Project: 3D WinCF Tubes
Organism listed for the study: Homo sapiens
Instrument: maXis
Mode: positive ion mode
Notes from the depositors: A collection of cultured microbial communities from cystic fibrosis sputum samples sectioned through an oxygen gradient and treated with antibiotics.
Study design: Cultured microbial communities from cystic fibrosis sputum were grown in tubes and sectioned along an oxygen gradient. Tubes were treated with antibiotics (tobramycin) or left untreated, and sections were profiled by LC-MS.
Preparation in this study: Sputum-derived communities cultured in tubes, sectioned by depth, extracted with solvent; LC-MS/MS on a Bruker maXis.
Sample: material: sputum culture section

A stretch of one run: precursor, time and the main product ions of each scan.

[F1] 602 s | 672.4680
141.006:14 221.076:20 235.095:17 237.075:22 239.092:34 243.062:32 256.078:17 257.095:28 261.074:29 262.071:19 279.087:100 280.094:24 297.099:47 313.160:20 318.139:23 353.156:64 409.219:23 610.475:19

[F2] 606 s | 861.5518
83.044:8 415.174:67 416.176:17 471.236:100 472.237:22 473.240:10 527.300:85 528.301:31 529.306:8 563.228:20 564.230:11 581.241:24 582.243:14 619.288:17 637.299:15 675.350:13 693.369:9 731.410:11

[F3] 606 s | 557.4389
85.868:8 120.072:7 166.082:6 217.161:6 227.032:6 284.268:6 311.142:9 317.830:8 405.290:7 439.325:6 445.270:7 476.992:8 484.354:7 554.335:7 554.593:7 555.520:8 555.562:8 557.437:100

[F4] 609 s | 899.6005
124.839:11 147.978:12 150.002:10 184.077:13 207.994:12 219.169:58 221.137:11 227.113:10 307.094:10 319.081:12 327.139:10 351.099:10 367.136:9 410.154:10 496.286:10 717.609:10 780.556:10 899.599:100

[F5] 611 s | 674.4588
101.069:22 118.089:21 208.131:25 211.090:23 239.087:37 250.139:18 276.121:25 293.168:24 294.128:33 312.148:21 335.220:27 336.221:18 391.279:36 392.285:20 421.251:27 671.483:38 672.478:46 674.462:100

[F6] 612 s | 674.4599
164.102:26 237.071:27 251.138:30 252.102:23 257.097:28 293.165:23 294.130:56 294.170:28 295.138:34 335.218:27 336.217:22 417.294:25 421.252:31 422.256:28 432.312:23 477.314:40 671.470:31 674.460:100

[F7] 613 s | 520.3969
93.071:9 133.097:10 149.093:39 188.130:11 190.117:13 191.104:30 192.106:13 208.131:31 209.116:16 219.091:12 232.131:25 236.123:13 250.140:100 251.144:24 260.123:13 278.136:21 296.149:38 520.398:41

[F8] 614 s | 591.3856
121.061:13 183.062:14 193.044:18 195.065:17 207.128:12 211.057:32 213.074:53 267.121:14 309.118:14 310.305:22 335.219:22 418.236:13 419.234:22 479.260:35 481.270:14 531.368:53 532.368:15 591.385:100

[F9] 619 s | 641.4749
113.126:12 155.105:10 201.109:11 252.080:9 252.271:10 253.269:12 259.206:11 264.268:100 264.844:9 265.272:13 267.198:9 282.279:14 285.248:12 313.279:10 319.190:10 330.194:12 494.347:11 620.584:10

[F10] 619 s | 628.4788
79.051:20 80.947:22 87.903:25 108.078:21 111.005:23 120.046:23 133.059:20 137.090:21 179.073:26 191.088:21 207.064:26 213.072:21 225.073:100 226.074:23 239.055:36 270.186:24 350.156:22 390.187:21

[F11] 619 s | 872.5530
86.093:9 184.070:20 209.103:10 344.189:12 390.189:18 391.197:18 507.278:12 575.503:9 677.607:12 700.473:9 725.566:12 727.547:14 791.581:11 792.592:10 812.536:11 813.548:9 869.592:11 872.553:100

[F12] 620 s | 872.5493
87.038:5 124.084:5 143.127:7 184.068:8 251.171:6 330.724:5 372.178:10 389.252:5 390.194:5 465.267:5 495.247:7 605.409:7 633.452:8 640.387:6 745.477:5 791.583:10 813.560:8 872.552:100

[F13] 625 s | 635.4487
95.084:14 197.091:13 264.265:36 265.272:14 311.307:17 336.184:15 371.231:14 409.187:16 411.199:14 468.082:13 521.306:37 522.309:24 523.320:21 632.492:14 633.437:58 633.506:16 633.614:25 635.448:100

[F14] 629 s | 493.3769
101.058:19 109.064:29 153.050:37 181.048:29 253.041:22 366.035:19 382.361:20 405.322:100 406.324:41 433.321:85 434.319:29 435.323:18 441.803:13 451.324:60 453.338:18 490.435:16 491.394:14 493.383:28

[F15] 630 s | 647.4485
101.066:3 129.097:4 151.122:3 161.131:4 161.927:3 177.093:3 230.804:4 236.060:3 254.144:4 255.077:5 279.089:4 309.213:3 423.196:5 424.199:3 535.324:19 633.651:5 645.632:5 647.448:100

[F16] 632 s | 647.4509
146.898:2 153.052:2 181.047:2 208.071:3 210.084:3 255.087:4 264.269:9 280.294:3 406.194:2 423.195:4 517.315:3 526.440:2 535.322:23 536.328:12 642.134:2 644.569:3 645.478:3 647.451:100

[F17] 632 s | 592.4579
98.101:14 113.128:13 121.063:22 173.836:14 174.127:13 202.124:16 204.134:100 205.140:14 248.133:18 276.122:42 291.225:13 310.310:40 310.345:22 327.337:20 356.185:16 419.232:14 590.385:13 590.461:15

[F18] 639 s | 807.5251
146.978:30 184.071:100 311.112:20 349.171:19 374.155:16 605.554:18 623.511:16 625.520:26 745.475:14 747.498:24 748.508:14 748.549:13 749.508:23 751.522:16 752.538:14 804.526:16 805.508:36 807.521:72

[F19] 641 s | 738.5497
120.963:26 140.902:18 146.977:28 150.087:14 181.053:13 184.072:33 253.074:21 269.234:13 313.262:38 366.166:14 577.522:17 599.501:39 600.503:14 697.471:15 735.500:25 736.443:17 736.481:21 738.549:100

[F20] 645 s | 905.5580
146.980:18 342.191:15 349.128:24 358.160:18 405.177:15 424.200:22 425.222:21 429.163:15 477.334:16 481.308:18 738.546:23 742.558:17 780.548:31 845.635:21 846.551:16 902.596:49 903.601:64 905.555:100

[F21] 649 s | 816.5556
184.070:100 185.071:14 234.186:12 283.118:15 287.083:15 305.098:57 323.112:61 324.117:23 361.161:15 362.163:30 379.175:26 397.185:17 453.248:39 616.603:23 760.518:15 813.551:46 814.543:34 816.557:88

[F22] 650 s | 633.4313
101.066:7 105.073:10 109.074:7 144.077:8 195.117:7 223.059:7 261.171:7 282.285:7 297.137:7 364.289:8 409.187:9 437.194:7 521.304:31 522.310:18 523.321:7 523.389:7 631.483:8 633.432:100

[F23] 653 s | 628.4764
97.077:16 103.051:17 113.128:15 151.078:23 167.065:15 169.048:37 177.052:42 180.112:16 181.124:14 195.064:31 221.041:51 239.051:100 240.055:17 241.068:64 241.105:16 295.116:21 297.126:18 397.333:15

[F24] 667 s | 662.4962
110.060:12 133.086:10 134.092:15 147.035:10 168.030:10 220.019:13 252.266:11 259.164:10 264.264:13 264.300:11 295.208:15 333.151:10 337.231:11 398.336:10 550.379:21 551.386:22 660.650:30 662.499:100

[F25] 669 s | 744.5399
105.062:14 118.082:11 124.085:8 184.069:23 233.076:9 251.091:23 253.068:14 269.097:31 306.156:9 308.143:12 600.499:8 603.537:25 604.540:24 605.544:11 631.396:12 636.373:9 742.521:59 744.536:100

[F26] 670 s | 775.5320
83.080:16 115.069:19 146.974:20 149.103:17 158.115:17 184.068:77 250.151:18 263.079:16 308.074:16 407.229:17 489.349:16 505.398:16 597.466:25 664.411:21 719.474:18 721.478:24 773.608:22 775.533:100

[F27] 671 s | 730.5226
101.066:28 146.974:22 184.071:63 237.070:29 239.088:34 279.085:49 282.274:25 294.130:58 294.197:22 295.133:19 296.135:23 297.093:30 307.147:20 312.145:20 391.282:39 477.312:29 728.509:20 730.522:100

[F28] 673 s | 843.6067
87.038:12 117.085:13 124.085:14 146.982:24 184.064:14 205.168:16 216.199:13 233.066:15 251.079:15 269.104:18 435.289:13 561.406:14 649.476:12 653.466:12 723.485:12 783.573:20 784.595:15 843.608:100

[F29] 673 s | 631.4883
88.043:11 154.062:15 176.050:13 193.837:11 213.072:23 217.147:15 226.949:11 252.259:14 255.080:12 265.270:11 319.221:13 445.254:11 462.174:13 510.551:14 544.420:15 612.612:16 629.476:100 631.492:56

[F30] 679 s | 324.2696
89.992:6 99.008:12 100.016:10 111.095:10 112.015:16 126.035:7 142.071:6 171.064:6 197.122:7 200.109:9 202.127:10 208.945:6 212.135:6 242.090:6 245.130:8 283.190:7 285.144:7 324.270:100

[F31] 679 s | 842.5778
53.992:9 124.083:12 146.977:13 204.972:9 266.145:9 272.163:8 283.307:9 311.104:12 346.160:17 347.162:12 619.527:12 683.648:8 764.629:9 782.569:15 783.581:18 840.501:10 840.620:16 842.577:100

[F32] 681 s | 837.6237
97.064:11 216.924:19 277.106:13 278.121:13 295.116:15 300.153:16 318.168:14 346.164:74 347.172:23 364.173:100 365.176:14 367.209:11 476.300:11 768.577:13 780.546:11 782.540:13 834.549:15 835.571:14

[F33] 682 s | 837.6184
101.068:12 201.136:9 277.104:12 295.111:13 300.155:12 301.159:11 318.169:12 328.154:27 346.162:100 347.166:23 364.174:73 365.175:29 476.298:21 477.295:11 780.541:12 833.542:18 834.536:12 834.597:11

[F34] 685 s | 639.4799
131.895:12 133.062:23 133.085:17 163.070:12 165.125:13 179.070:31 207.058:44 211.056:25 225.072:100 225.128:27 226.078:16 229.074:12 253.069:16 255.238:14 264.265:16 265.286:12 311.289:12 637.450:16

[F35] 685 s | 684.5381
147.059:24 149.041:16 221.081:38 225.073:100 243.084:19 285.011:17 295.099:19 299.063:16 341.011:18 355.067:33 355.205:16 356.069:24 359.025:26 360.026:18 429.085:29 430.086:19 615.499:15 681.408:21

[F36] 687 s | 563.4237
96.917:15 162.048:25 164.920:18 197.099:14 264.263:28 282.274:35 283.281:20 308.286:14 310.306:26 321.167:15 327.339:28 328.334:15 440.733:14 451.308:25 560.519:19 561.379:14 561.515:17 563.424:100

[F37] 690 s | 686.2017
149.043:26 221.081:29 223.057:32 225.039:31 225.071:27 227.050:25 239.093:36 281.053:23 299.060:67 341.016:40 343.012:24 355.067:97 359.028:90 360.023:27 429.088:100 430.088:37 431.086:35 619.529:34

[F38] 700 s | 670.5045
175.130:3 177.084:7 177.126:3 207.142:3 240.096:3 265.845:3 278.122:3 316.113:3 322.209:3 334.124:4 446.253:7 446.889:3 447.250:3 497.377:3 558.378:28 558.481:5 559.380:8 670.506:100

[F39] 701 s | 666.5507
121.064:15 174.126:30 176.133:12 204.137:81 205.143:15 213.246:12 230.123:21 239.090:12 248.124:18 250.142:16 276.122:100 277.125:31 440.286:11 463.343:12 558.374:27 559.380:12 594.603:11 604.441:13

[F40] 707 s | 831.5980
87.039:13 89.070:13 184.073:32 184.106:14 247.167:19 247.198:13 264.093:13 267.084:22 279.079:20 283.073:15 284.081:13 290.066:14 308.079:13 355.169:15 382.162:12 631.614:20 652.532:13 831.595:100

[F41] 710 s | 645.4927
101.068:12 117.087:12 121.096:12 125.128:14 141.067:11 191.169:12 193.117:14 226.987:12 292.301:13 294.279:12 306.976:14 524.698:12 575.426:26 576.426:18 608.418:100 609.414:13 642.602:13 645.488:17

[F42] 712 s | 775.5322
120.958:11 124.087:13 173.110:10 184.067:14 226.951:18 265.067:14 268.084:11 285.075:10 345.179:10 346.340:10 597.484:12 620.438:11 705.877:11 721.480:10 722.503:10 773.498:12 773.572:27 775.526:100

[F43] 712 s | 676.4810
134.015:43 172.172:46 229.151:39 237.147:37 245.185:38 245.849:37 321.269:38 381.143:39 505.357:37 506.488:43 565.359:39 570.304:38 572.495:44 593.489:39 672.649:44 674.493:82 674.660:51 676.487:100

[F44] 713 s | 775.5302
138.087:13 175.970:16 184.074:14 215.062:14 239.096:16 247.053:14 262.080:14 269.244:14 335.210:16 344.876:18 366.187:16 386.162:15 575.495:20 597.485:26 679.492:17 773.440:16 773.571:19 775.529:100

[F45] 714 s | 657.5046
87.034:16 127.144:12 139.145:12 167.103:14 233.751:12 240.230:15 264.253:12 319.217:15 340.281:15 355.280:14 365.180:14 449.427:12 454.215:13 476.244:12 486.446:19 569.540:12 655.798:13 657.505:100

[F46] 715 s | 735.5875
120.960:35 147.104:24 158.961:22 184.072:62 233.122:48 279.131:25 297.137:27 363.269:30 391.257:100 392.260:96 393.256:22 393.296:21 409.270:63 521.397:41 522.397:37 605.469:22 733.616:22 735.584:46

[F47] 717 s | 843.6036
115.069:15 173.152:10 184.068:10 203.125:11 216.921:10 261.183:14 272.051:11 281.139:12 361.165:10 630.448:10 671.481:14 721.497:14 775.542:12 783.582:11 784.572:15 789.525:15 826.398:11 843.605:100

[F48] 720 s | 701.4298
95.097:5 115.079:7 184.070:34 185.071:11 228.146:11 285.005:5 355.065:5 458.684:5 559.428:5 605.554:6 606.598:6 625.380:6 645.366:100 646.367:46 647.370:21 647.502:5 657.036:6 699.485:5

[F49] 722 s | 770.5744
164.005:42 193.082:30 221.078:29 233.077:36 261.075:41 263.087:43 265.067:31 267.087:96 279.087:37 285.096:58 289.135:33 307.080:100 308.083:29 325.090:39 335.146:36 381.153:43 437.211:31 627.537:66

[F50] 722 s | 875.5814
236.089:9 262.064:9 273.183:9 320.173:10 323.111:15 396.252:11 482.251:9 510.128:10 510.306:10 561.509:9 576.990:9 689.323:9 739.079:9 871.606:16 871.686:11 872.622:59 873.631:22 875.587:100

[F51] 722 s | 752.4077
114.937:17 143.103:15 181.084:14 181.118:15 209.076:17 253.068:33 283.276:18 287.188:16 296.181:15 297.092:15 322.125:17 451.019:15 586.358:15 709.377:100 710.388:29 711.380:52 713.378:18 719.469:15

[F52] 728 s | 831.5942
124.085:15 184.072:41 216.922:14 223.099:14 229.143:12 249.087:15 263.105:12 264.268:14 267.088:14 292.352:13 323.118:12 411.029:12 531.423:15 593.597:12 651.597:13 808.349:14 829.340:13 831.594:100

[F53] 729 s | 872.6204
231.094:8 259.091:13 287.089:12 305.101:17 307.089:9 323.110:68 324.111:16 362.160:11 379.172:20 380.171:9 396.734:7 397.187:29 436.227:10 437.240:8 509.313:7 815.565:8 870.606:12 872.617:100

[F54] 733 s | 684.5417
125.022:11 132.982:10 144.073:13 149.058:22 157.117:14 158.959:11 193.049:10 195.066:19 222.044:14 223.058:11 239.053:100 240.096:11 257.066:14 295.116:23 313.129:14 425.253:11 577.369:12 608.395:11

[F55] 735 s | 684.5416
87.039:8 125.017:17 149.056:25 177.055:9 177.181:8 204.017:10 221.040:14 239.053:100 240.058:23 241.066:26 257.063:14 258.071:10 265.267:8 280.990:8 295.119:24 313.126:26 349.720:9 577.368:14

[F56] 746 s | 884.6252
115.078:19 124.083:25 274.889:17 302.180:16 307.088:20 318.157:16 334.139:15 346.172:17 374.152:31 392.175:22 393.179:21 475.415:19 491.412:17 712.234:16 769.466:16 813.524:19 818.501:16 884.628:100

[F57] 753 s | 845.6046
100.081:10 184.075:16 205.088:10 279.075:14 280.094:11 291.237:11 299.104:11 551.566:12 575.528:12 649.470:10 675.926:10 721.477:17 780.541:16 787.602:11 789.541:13 790.531:10 843.604:23 845.610:100

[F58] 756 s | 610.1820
147.063:15 149.039:22 221.081:48 223.080:13 239.093:22 266.997:42 281.048:30 285.007:36 286.010:14 299.058:47 300.062:14 355.067:100 356.067:38 357.066:24 358.064:19 400.982:15 415.039:16 416.037:13

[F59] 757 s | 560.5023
90.973:25 149.096:15 184.884:16 198.041:20 231.091:16 289.135:17 299.111:16 308.026:18 335.102:15 336.979:18 360.769:18 364.213:17 515.527:16 545.682:16 557.592:29 558.513:18 558.568:22 560.502:100

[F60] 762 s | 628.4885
89.100:6 95.078:6 109.096:6 176.074:5 177.059:7 216.921:8 219.980:6 222.971:6 233.148:6 337.289:5 467.028:5 518.342:5 560.501:100 560.608:6 561.501:42 561.985:8 562.117:5 562.517:12
